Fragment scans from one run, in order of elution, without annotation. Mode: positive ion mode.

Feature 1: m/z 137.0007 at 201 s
<mz>71.006 74.011 76.998 77.987 78.990 80.011 86.003 86.993 90.001 95.009 95.968 95.998 97.002 99.001 103.991 104.014 106.942 107.990 109.984 116.004 116.899 125.011</mz>
<relInt>5.1 3.9 26.4 32.7 9.9 6.2 31.3 91.9 3.6 100.0 6.8 95.1 3.9 6.0 4.2 75.5 3.8 6.2 4.2 11.8 4.8 7.1</relInt>

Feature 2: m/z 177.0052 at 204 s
<mz>76.998 77.988 86.004 86.992 87.003 87.998 91.054 95.009 96.006 97.003 104.013 105.012 106.008 107.995 108.993 116.006 117.004 117.999 125.010 126.009 146.007 147.005</mz>
<relInt>9.8 10.0 25.4 10.2 7.9 7.6 3.5 100.0 36.7 7.2 56.6 21.6 4.2 5.9 4.0 17.3 13.1 12.1 15.3 12.2 6.0 7.5</relInt>

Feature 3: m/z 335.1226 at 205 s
<mz>81.026 101.950 119.960 120.938 121.028 134.955 137.971 139.988 152.970 155.981 178.907 179.968 196.923 197.974 200.961 203.092 215.985 219.055 257.983 275.984 285.228 335.125</mz>
<relInt>4.0 72.4 53.6 3.5 4.0 13.0 50.6 3.5 7.5 26.2 7.5 16.4 4.6 91.2 7.2 6.3 82.9 3.9 9.0 11.2 3.6 100.0</relInt>

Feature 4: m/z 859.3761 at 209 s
<mz>95.012 133.099 161.058 172.998 199.106 441.191 442.191 444.207</mz>
<relInt>6.1 3.3 3.4 5.6 3.3 100.0 12.5 14.9</relInt>

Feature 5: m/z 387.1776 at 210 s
<mz>74.932 81.033 117.068 131.049 133.067 145.063 152.944 154.939 157.065 163.072 170.958 172.952 188.967 230.956 248.970 266.983 281.158 297.144 299.164 309.152 315.158 387.183</mz>
<relInt>25.7 21.1 35.4 38.3 28.2 71.0 42.7 26.2 19.3 21.9 56.7 21.0 67.2 33.8 56.2 33.4 26.1 22.9 100.0 31.3 20.8 39.4</relInt>

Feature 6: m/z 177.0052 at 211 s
<mz>76.997 77.995 86.003 86.994 87.997 91.054 95.009 96.003 97.003 102.956 104.014 105.012 107.002 107.999 108.995 116.006 117.003 118.000 125.012 126.009 146.015 147.007</mz>
<relInt>10.6 6.5 35.5 20.3 8.0 4.1 100.0 42.5 9.2 4.4 68.0 15.9 4.1 3.5 8.8 30.3 22.1 10.2 11.8 12.0 3.6 9.7</relInt>

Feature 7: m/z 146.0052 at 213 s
<mz>70.956 76.988 77.988 79.018 86.994 87.045 87.906 90.944 91.941 92.963 95.009 95.997 104.015 107.133 108.955 113.018 116.909 117.970 118.947 119.934 134.917 136.909</mz>
<relInt>9.8 13.1 21.9 8.7 10.6 10.8 12.3 24.0 10.8 10.4 100.0 37.0 72.1 14.3 22.1 12.9 15.6 14.0 7.9 11.1 19.1 8.1</relInt>

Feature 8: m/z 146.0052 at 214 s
<mz>71.930 77.983 78.013 86.992 88.914 90.947 95.010 95.998 104.015 109.987 116.008 117.915 118.066 118.922 118.971 120.966 125.014 125.996 126.933 126.967 128.974 134.922</mz>
<relInt>10.9 12.7 8.5 36.1 11.8 18.0 100.0 58.2 22.6 11.6 37.2 16.1 8.7 9.8 10.2 9.0 10.3 10.3 10.4 28.4 12.4 28.3</relInt>

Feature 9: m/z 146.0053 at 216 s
<mz>75.020 86.001 86.993 90.943 95.008 95.998 104.010 106.999 115.973 116.005 116.904 118.924 134.919 135.920 136.891 140.930</mz>
<relInt>10.0 42.3 36.9 19.7 100.0 72.3 34.6 12.9 30.6 29.2 22.4 22.3 10.4 8.9 8.9 10.2</relInt>

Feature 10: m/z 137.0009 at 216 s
<mz>77.987 78.014 80.918 86.004 86.992 87.999 95.009 95.081 95.975 95.998 97.002 98.893 99.006 100.990 104.015 105.005 108.011 116.007 117.987 118.945 125.009</mz>
<relInt>20.7 3.1 4.7 16.1 93.8 11.1 100.0 4.3 8.3 55.7 4.6 3.3 3.2 3.6 35.1 6.7 7.4 33.7 3.1 5.5 8.1</relInt>

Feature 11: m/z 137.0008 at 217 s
<mz>71.977 74.010 76.998 77.989 83.011 85.930 86.001 86.993 87.070 95.008 95.999 97.003 99.005 104.015 108.007 109.997 116.006 125.007</mz>
<relInt>3.4 4.1 11.5 17.6 4.9 3.1 35.1 99.4 3.4 100.0 84.8 9.6 16.5 56.4 6.5 4.9 11.6 8.5</relInt>

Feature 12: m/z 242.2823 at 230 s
<mz>71.083 84.961 139.999 148.963 162.967 163.965 173.105 182.979 184.988 198.026 200.002 242.284</mz>
<relInt>4.2 41.9 5.2 4.4 4.9 4.4 2.6 7.6 7.5 5.3 16.6 100.0</relInt>

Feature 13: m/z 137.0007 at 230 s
<mz>76.929 77.985 78.046 78.989 79.020 83.919 86.003 86.993 87.996 88.043 95.008 95.998 97.001 99.005 101.997 102.952 104.013 109.075 116.008 116.993 118.991 125.013</mz>
<relInt>8.7 52.8 6.0 7.9 6.0 8.9 37.0 100.0 29.0 8.4 96.6 68.7 6.9 6.2 7.1 7.5 89.2 7.6 15.3 7.0 7.7 12.5</relInt>

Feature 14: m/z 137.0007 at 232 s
<mz>74.012 77.987 79.025 86.001 86.992 87.113 95.008 96.000 99.005 102.952 104.015 105.002 105.998 108.009 116.007 118.998</mz>
<relInt>3.3 20.4 4.0 25.1 55.7 3.0 100.0 33.8 5.2 4.1 19.2 3.5 3.7 3.7 3.2 4.1</relInt>

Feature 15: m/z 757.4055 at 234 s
<mz>145.066 163.074 187.111 233.117 251.127 269.150 297.150 311.219 315.119 345.168 409.156 603.354 604.355 637.372 638.371 655.384 656.383 697.331 697.396 698.396 699.409 757.416</mz>
<relInt>4.2 11.8 3.0 3.6 4.7 2.7 9.9 5.4 4.4 3.4 2.8 46.1 13.1 18.8 4.9 10.9 3.2 2.5 44.8 16.8 2.7 100.0</relInt>

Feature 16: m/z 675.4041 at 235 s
<mz>81.068 95.085 117.070 135.080 135.117 145.065 161.096 163.075 164.078 235.212 251.142 253.218 269.153 279.136 297.148 298.151 309.150 315.159 327.156 345.172 346.178 657.410</mz>
<relInt>6.0 5.6 6.9 8.6 7.4 33.3 6.1 100.0 11.9 5.1 5.8 3.9 4.1 8.3 62.2 8.7 4.7 4.4 7.8 47.5 8.3 8.6</relInt>

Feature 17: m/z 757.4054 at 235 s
<mz>81.064 86.095 95.049 147.078 163.074 173.096 237.116 251.132 279.134 297.150 299.159 309.141 311.218 357.184 603.357 604.350 637.372 638.378 655.393 697.395 698.399 699.399</mz>
<relInt>9.6 9.8 8.0 9.3 21.8 7.6 9.2 10.6 15.9 21.0 7.9 10.5 14.4 8.5 100.0 16.0 24.9 13.5 14.2 98.1 28.0 9.8</relInt>

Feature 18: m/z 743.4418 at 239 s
<mz>383.220 384.224 401.230</mz>
<relInt>100.0 18.2 14.4</relInt>

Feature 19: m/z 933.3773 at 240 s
<mz>93.070 145.102 163.077 255.213 333.135 345.170 383.218 384.227 401.230 405.201 427.171 625.259 626.274 659.286 719.307 720.304 779.328 780.329 814.340 873.379 874.365 933.386</mz>
<relInt>10.6 14.0 12.4 10.7 27.6 13.6 100.0 52.2 16.3 69.3 42.7 12.3 11.6 18.6 34.7 14.4 76.8 51.5 11.7 45.6 19.7 80.0</relInt>

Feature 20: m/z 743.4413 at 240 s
<mz>383.220 384.224 401.231</mz>
<relInt>100.0 19.1 12.9</relInt>

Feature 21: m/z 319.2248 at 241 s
<mz>81.064 84.953 102.970 105.042 106.072 107.087 121.069 123.045 133.101 134.106 137.059 150.140 162.975 171.007 173.141 180.984 198.995 201.166 219.037 255.216 300.219 303.215</mz>
<relInt>5.9 18.7 8.3 12.1 7.1 6.2 6.8 100.0 12.1 6.1 8.6 6.0 13.5 7.4 6.5 24.7 9.8 11.1 6.1 12.6 6.8 5.8</relInt>

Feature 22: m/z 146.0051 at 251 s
<mz>76.997 86.005 86.992 88.972 95.002 95.995 101.911 106.979 134.911</mz>
<relInt>27.0 50.1 27.1 21.7 9.0 100.0 23.4 15.6 16.2</relInt>

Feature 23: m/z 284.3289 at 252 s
<mz>118.947 121.064 130.068 134.980 135.030 146.043 186.147 186.920 281.965 284.331</mz>
<relInt>3.7 4.4 5.4 5.1 5.2 5.5 4.7 5.5 5.0 100.0</relInt>

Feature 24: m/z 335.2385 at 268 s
<mz>193.141 207.157 219.159 221.173 233.174 289.236 290.242 335.243</mz>
<relInt>5.2 3.8 10.4 6.6 3.5 100.0 12.2 8.7</relInt>

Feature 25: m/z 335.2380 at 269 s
<mz>165.107 177.105 186.093 200.108 202.120 204.138 205.143 207.158 215.130 219.157 221.173 256.172 289.236 290.240 335.239</mz>
<relInt>7.6 4.0 7.4 7.8 3.9 8.8 4.5 6.9 7.3 12.9 4.7 13.4 100.0 16.6 15.7</relInt>

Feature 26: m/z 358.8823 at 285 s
<mz>105.033 122.940 137.929 152.951 153.958 154.950 163.076 163.955 170.963 185.946 188.887 195.942 210.865 225.849 252.878 254.892 270.887 280.868 282.274 288.896 290.899 298.881</mz>
<relInt>17.2 15.6 21.0 43.8 100.0 17.8 23.4 16.8 30.5 12.9 13.1 16.0 13.2 22.1 24.1 19.6 59.5 24.6 17.9 33.2 19.5 98.2</relInt>

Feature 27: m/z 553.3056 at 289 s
<mz>79.022 147.118 175.017 251.048 252.049 307.110 308.120 363.173 364.175 381.178 419.235 420.240 475.302 476.301</mz>
<relInt>3.6 7.6 3.7 99.0 7.6 58.9 8.2 100.0 12.2 3.1 75.5 11.0 24.7 6.9</relInt>

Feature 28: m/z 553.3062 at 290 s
<mz>79.021 147.117 175.016 223.066 225.047 251.002 251.048 252.052 269.058 299.062 307.110 308.117 363.174 364.177 419.236 420.241 475.300 476.299</mz>
<relInt>9.8 5.4 6.0 4.6 4.1 6.0 100.0 11.5 3.4 4.3 63.5 8.4 86.8 15.5 75.0 19.4 29.2 3.9</relInt>

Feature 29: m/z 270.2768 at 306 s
<mz>97.100 120.956 153.016 160.977 171.014 204.115 226.015 233.155 235.170 238.237 267.703 270.279</mz>
<relInt>12.6 5.1 8.1 7.5 7.3 8.7 7.9 12.7 4.4 8.8 16.6 100.0</relInt>

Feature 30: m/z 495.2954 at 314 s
<mz>71.083 85.102 99.034 226.894 243.291 254.298 271.317 308.812 309.819 313.820 336.808 363.769 381.798 426.798 450.081 462.009 482.054 495.303</mz>
<relInt>1.4 2.0 0.9 1.0 1.4 1.3 3.0 1.2 1.0 1.0 1.7 1.0 1.0 1.9 1.0 1.4 1.0 100.0</relInt>

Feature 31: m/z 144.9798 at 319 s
<mz>80.937 90.937 98.938 103.955 121.965 131.960</mz>
<relInt>6.7 10.5 5.2 6.0 100.0 35.1</relInt>

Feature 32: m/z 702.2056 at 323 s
<mz>73.045 91.057 167.055 223.062 225.042 226.043 227.040 281.051 285.009 297.084 299.059 300.061 301.049 355.072 356.074 359.029 371.104 372.104 429.082 445.121 446.120 447.115</mz>
<relInt>16.1 48.6 18.6 45.0 97.2 25.9 13.3 15.8 59.0 21.3 74.1 28.2 13.1 100.0 22.5 46.4 65.4 16.6 33.1 36.1 12.4 14.0</relInt>

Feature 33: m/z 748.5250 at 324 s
<mz>90.981 101.058 107.049 121.103 149.053 163.111 177.141 220.186 234.064 245.086 334.278 359.024 415.174 449.257 471.233 499.237 582.275 606.706 623.246 644.083 670.628 683.390</mz>
<relInt>21.8 25.3 34.1 19.7 21.0 100.0 23.1 33.5 41.3 21.3 25.3 20.2 51.1 22.8 53.7 23.0 22.3 19.9 25.2 23.6 22.6 21.5</relInt>

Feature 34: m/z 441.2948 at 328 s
<mz>152.992 156.077 162.869 165.003 171.009 175.148 184.206 189.013 200.775 205.083 207.986 219.176 239.066 256.235 269.236 288.088 300.874 308.896 315.155 316.171 319.123 441.298</mz>
<relInt>1.2 1.1 1.6 0.8 1.1 1.1 0.9 3.2 0.9 1.1 1.4 7.6 0.9 0.8 1.0 1.5 0.9 1.3 12.1 0.8 1.4 100.0</relInt>

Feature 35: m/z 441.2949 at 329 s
<mz>111.066 123.079 130.083 143.085 172.957 193.030 202.872 229.194 231.899 242.869 250.052 273.133 274.879 276.044 292.897 300.869 315.157 317.088 372.095 372.817 438.062 441.298</mz>
<relInt>0.8 0.7 0.8 0.7 0.7 0.7 0.7 0.8 0.6 0.9 0.7 0.8 0.6 0.6 0.8 1.0 13.5 0.6 0.7 0.6 0.7 100.0</relInt>

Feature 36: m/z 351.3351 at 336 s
<mz>85.101 98.063 100.074 121.085 186.880 193.003 198.019 227.875 231.058 282.939 293.891 296.321 331.062 351.337</mz>
<relInt>15.2 7.4 11.9 10.9 8.4 7.1 4.7 4.3 7.0 7.8 4.9 8.9 6.0 100.0</relInt>

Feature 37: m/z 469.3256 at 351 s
<mz>82.943 105.043 123.118 125.095 145.013 149.133 171.004 172.978 189.017 209.928 216.925 270.881 285.816 287.040 306.796 315.120 322.975 329.176 330.170 372.173 380.689 408.947</mz>
<relInt>7.8 11.3 7.8 5.8 6.5 12.7 6.1 7.8 26.3 6.2 6.1 6.3 14.8 8.2 8.3 24.3 9.6 100.0 10.5 6.0 11.8 6.7</relInt>

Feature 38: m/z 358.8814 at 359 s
<mz>121.930 122.938 123.911 152.950 153.960 154.954 155.955 156.945 163.958 170.964 172.959 209.876 210.873 232.912 235.050 270.889 272.901 280.873 288.900 293.902 298.882 316.888</mz>
<relInt>13.4 16.0 16.9 62.0 67.5 11.2 15.2 18.8 11.1 35.1 15.9 15.8 18.6 10.5 12.1 48.6 15.4 50.6 36.4 14.0 100.0 12.1</relInt>

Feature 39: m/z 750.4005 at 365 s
<mz>331.145 387.213 693.355 695.359 709.383 710.390 711.381 712.388</mz>
<relInt>4.0 4.6 13.4 4.8 100.0 33.6 26.3 3.3</relInt>

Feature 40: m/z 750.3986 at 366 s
<mz>331.147 387.213 693.353 694.354 695.355 709.385 710.387 711.383</mz>
<relInt>3.6 3.1 13.2 5.1 4.3 100.0 38.7 29.1</relInt>

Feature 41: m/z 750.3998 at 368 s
<mz>333.064 693.353 694.349 709.384 710.385 711.384 712.377</mz>
<relInt>3.1 13.0 5.6 100.0 36.0 29.9 3.5</relInt>

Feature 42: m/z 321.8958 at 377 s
<mz>120.928 122.941 140.950 152.951 153.959 155.953 156.947 166.944 167.940 185.946 192.855 193.881 210.867 225.853 228.898 252.880 254.888 270.889 280.869 288.900 298.882 316.895</mz>
<relInt>13.3 13.9 17.7 61.2 76.0 15.2 39.2 43.6 10.2 15.6 11.1 13.5 18.8 14.5 24.7 43.4 11.6 50.2 17.8 48.7 100.0 11.7</relInt>

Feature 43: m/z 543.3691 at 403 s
<mz>134.941 152.951 154.947 162.939 164.953 178.930 180.945 182.940 198.950 218.996 220.977 222.987 231.000 232.991 234.987 279.800 329.110 403.144 460.284 509.151 511.144 543.375</mz>
<relInt>17.5 32.1 20.9 14.7 23.5 12.0 100.0 33.8 13.3 12.1 43.6 13.0 15.6 10.9 13.8 17.4 44.4 11.7 12.1 22.3 10.6 66.2</relInt>

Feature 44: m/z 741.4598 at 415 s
<mz>147.116 251.044 307.109 327.079 328.082 363.172 383.143 384.151 439.202 440.205 495.267 496.275 497.289 551.331 552.337 607.394 608.396 609.410 663.459 664.459 665.464</mz>
<relInt>4.7 4.2 5.3 22.2 6.1 5.2 54.1 9.6 62.9 12.2 93.7 26.3 3.4 63.7 18.3 57.4 26.1 3.6 100.0 32.0 8.3</relInt>

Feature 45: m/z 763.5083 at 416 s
<mz>101.071 102.070 102.127 685.440 686.438 687.452</mz>
<relInt>100.0 3.9 19.3 30.9 9.0 3.1</relInt>

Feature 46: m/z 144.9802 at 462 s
<mz>80.939 90.937 103.955 118.940 121.932 121.966 131.955</mz>
<relInt>22.5 8.2 5.2 6.1 5.3 100.0 9.1</relInt>

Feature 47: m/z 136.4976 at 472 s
<mz>76.999 77.986 78.031 86.002 86.870 86.992 87.926 87.998 90.948 95.009 95.998 97.004 99.006 100.941 104.014 108.950 116.009 120.965 125.009</mz>
<relInt>10.7 52.3 3.4 27.7 3.6 92.6 6.1 7.2 8.0 100.0 76.3 8.6 7.8 4.2 38.6 3.9 6.7 6.9 5.7</relInt>

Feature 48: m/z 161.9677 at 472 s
<mz>84.959 98.943 98.999 101.938 102.970 106.933 116.972 117.978 119.967 120.981 134.978 136.959 138.934 138.990 139.994 146.923 148.960 152.986 153.896 153.969</mz>
<relInt>100.0 8.8 7.0 10.2 5.5 10.0 17.2 7.8 10.0 20.4 24.8 9.1 5.9 5.5 7.8 8.8 8.3 24.9 12.1 5.4</relInt>

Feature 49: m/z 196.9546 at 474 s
<mz>72.936 79.019 86.945 95.943 102.929 105.909 116.006 119.932 123.930 134.955 138.954 139.927 140.920 141.928 146.012 149.918 151.958 152.964 155.953 156.926 163.983 178.946</mz>
<relInt>22.7 20.1 27.8 13.1 12.9 16.1 13.3 11.1 16.0 71.8 14.1 24.6 16.9 15.4 14.6 14.1 26.2 100.0 13.8 9.5 11.7 11.2</relInt>

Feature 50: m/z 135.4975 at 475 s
<mz>71.927 72.935 76.999 77.099 79.023 85.901 86.992 89.973 90.947 95.009 95.999 97.010 99.005 100.946 104.013 105.001 107.949 108.006 108.958 115.983 116.909 118.909</mz>
<relInt>10.1 31.3 9.2 10.8 7.3 5.8 95.8 6.7 55.2 55.1 100.0 6.9 6.0 13.9 39.8 10.6 6.0 5.7 72.9 9.2 8.7 8.1</relInt>

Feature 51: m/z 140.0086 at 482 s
<mz>77.008 78.998 79.993 80.992 87.997 88.989 89.004 97.006 99.002 101.993 104.960 106.008 110.007 115.008 117.012 119.018 122.967 122.985 124.967 125.000 126.981 127.978</mz>
<relInt>16.8 51.7 13.8 47.1 12.1 11.1 12.3 99.3 100.0 11.6 19.2 12.2 21.2 11.0 25.1 9.9 14.8 10.1 88.4 16.7 15.5 18.9</relInt>

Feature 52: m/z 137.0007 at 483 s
<mz>72.934 76.997 77.986 86.002 86.992 87.927 87.997 95.009 95.998 97.004 99.003 104.013 105.018 108.012 116.004 116.997 118.948 125.012</mz>
<relInt>4.4 4.9 37.5 19.7 73.3 3.9 5.2 100.0 65.7 15.0 7.5 45.1 3.6 3.4 9.0 3.2 3.7 14.9</relInt>

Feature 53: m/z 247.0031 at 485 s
<mz>90.903 109.978 125.001 125.971 126.925 140.996 143.012 143.983 153.894 159.007 161.996 168.917 168.990 171.904 171.979 186.928 187.001 189.917 204.938</mz>
<relInt>14.7 4.5 19.2 5.6 3.8 21.2 47.7 44.4 16.5 100.0 3.3 20.3 24.0 31.4 6.3 40.6 42.9 10.7 4.1</relInt>

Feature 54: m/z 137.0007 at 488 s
<mz>76.997 77.988 86.003 86.993 87.996 91.001 95.009 95.999 97.003 102.953 104.014 105.007 116.005 125.011</mz>
<relInt>5.5 25.1 23.0 55.6 3.1 3.3 100.0 17.3 9.0 3.3 28.8 3.6 19.1 4.4</relInt>

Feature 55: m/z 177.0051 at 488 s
<mz>76.997 86.002 86.995 87.997 95.009 96.005 97.004 102.953 104.014 105.012 106.011 109.988 116.006 117.003 118.000 120.964 125.011 126.009 147.004</mz>
<relInt>3.4 21.2 14.7 5.3 100.0 28.2 10.5 3.7 63.7 14.9 4.3 4.4 22.4 14.6 8.0 3.1 9.7 12.2 11.9</relInt>

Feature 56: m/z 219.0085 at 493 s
<mz>97.008 99.002 134.959 140.996 143.931 143.983 152.969 158.951 159.007 219.010</mz>
<relInt>4.8 3.6 4.3 13.3 5.2 44.6 5.3 11.9 100.0 15.8</relInt>

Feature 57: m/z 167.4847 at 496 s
<mz>70.957 79.000 79.021 90.947 91.987 100.000 101.999 108.016 108.960 109.007 114.987 116.909 119.001 120.979 123.992 134.918 134.956 138.018 138.991 150.950 152.928 152.966</mz>
<relInt>11.9 14.0 16.0 18.2 10.4 73.3 37.9 31.6 17.1 40.8 12.7 11.6 9.8 10.1 26.0 28.2 100.0 13.5 13.0 20.3 31.2 39.4</relInt>

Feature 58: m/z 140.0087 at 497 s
<mz>78.996 80.989 81.018 88.967 88.991 90.991 92.972 97.008 98.000 99.003 100.004 104.958 106.991 108.968 110.008 111.999 117.013 124.966 125.955 125.974 129.960 134.960</mz>
<relInt>40.7 9.4 5.0 4.9 5.2 3.7 9.1 100.0 10.9 17.7 6.0 3.7 5.9 9.3 6.0 7.2 6.9 15.3 7.0 8.8 4.1 4.7</relInt>

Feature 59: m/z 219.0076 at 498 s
<mz>78.995 89.999 97.009 99.004 117.009 120.984 125.959 125.974 134.955 138.950 140.997 143.932 143.983 150.955 152.966 158.959 159.008 160.005 176.999 200.998 204.022 219.009</mz>
<relInt>4.6 4.7 10.5 4.1 6.4 7.0 7.3 8.6 9.9 5.1 19.4 9.6 29.2 7.3 6.2 4.4 100.0 8.0 5.9 3.5 4.5 19.0</relInt>

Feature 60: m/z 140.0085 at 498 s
<mz>78.995 80.990 88.979 88.992 90.983 90.999 92.971 96.989 97.007 99.004 102.001 104.968 105.965 108.971 108.998 110.009 110.980 118.994 122.023 125.001 125.971 127.949</mz>
<relInt>17.5 21.9 4.9 26.8 12.2 8.5 3.6 13.4 100.0 32.1 9.1 4.7 3.8 3.3 6.5 16.9 6.4 12.4 12.1 6.4 12.3 3.9</relInt>

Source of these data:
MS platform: Maxis II HD Bruker q-TOF
Preparation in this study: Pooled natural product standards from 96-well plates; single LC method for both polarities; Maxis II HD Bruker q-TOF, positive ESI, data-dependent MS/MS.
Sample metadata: run type: standard
Data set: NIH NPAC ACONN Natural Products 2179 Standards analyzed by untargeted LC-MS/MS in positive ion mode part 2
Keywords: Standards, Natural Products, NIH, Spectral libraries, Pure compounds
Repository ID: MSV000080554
